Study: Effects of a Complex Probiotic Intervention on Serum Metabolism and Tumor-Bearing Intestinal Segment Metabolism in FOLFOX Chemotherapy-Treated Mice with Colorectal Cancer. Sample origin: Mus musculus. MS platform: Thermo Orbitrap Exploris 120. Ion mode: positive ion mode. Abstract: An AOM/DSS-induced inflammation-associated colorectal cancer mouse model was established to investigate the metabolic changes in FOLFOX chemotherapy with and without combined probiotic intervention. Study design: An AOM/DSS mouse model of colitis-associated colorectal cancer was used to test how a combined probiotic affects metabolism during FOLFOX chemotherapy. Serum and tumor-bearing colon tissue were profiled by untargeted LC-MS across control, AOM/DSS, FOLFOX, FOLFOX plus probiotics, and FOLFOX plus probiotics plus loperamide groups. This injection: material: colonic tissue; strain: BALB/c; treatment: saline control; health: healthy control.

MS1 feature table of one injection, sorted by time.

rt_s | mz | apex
33 | 152.070 | 1.8e5
33 | 811.667 | 2.6e6
33 | 353.232 | 1.9e6
33 | 813.682 | 1.4e6
33 | 201.123 | 1.2e6
33 | 242.284 | 1.2e6
33 | 260.160 | 1.1e6
33 | 330.202 | 1.1e6
33 | 102.055 | 8.2e5
33 | 90.066 | 7.7e5
33 | 377.230 | 7.6e5
33 | 400.307 | 7.3e5
33 | 110.071 | 7.2e5
33 | 260.124 | 7.0e5
33 | 88.076 | 6.4e5
33 | 809.653 | 6.3e5
33 | 705.589 | 6.2e5
33 | 87.055 | 5.9e5
33 | 231.134 | 5.9e5
33 | 306.118 | 5.7e5
33 | 757.622 | 4.6e5
33 | 785.653 | 4.6e5
33 | 428.337 | 3.5e5
33 | 175.144 | 3.4e5
33 | 492.308 | 3.3e5
33 | 372.274 | 3.0e5
33 | 354.166 | 2.4e5
33 | 278.232 | 2.3e5
33 | 382.244 | 2.0e5
34 | 882.599 | 3.2e6
34 | 886.631 | 2.8e6
34 | 214.253 | 2.7e6
34 | 884.613 | 1.9e6
34 | 814.572 | 1.9e6
34 | 90.178 | 1.9e6
34 | 888.644 | 1.6e6
34 | 221.113 | 1.4e6
34 | 796.524 | 1.3e6
34 | 890.661 | 1.3e6
34 | 804.590 | 1.3e6
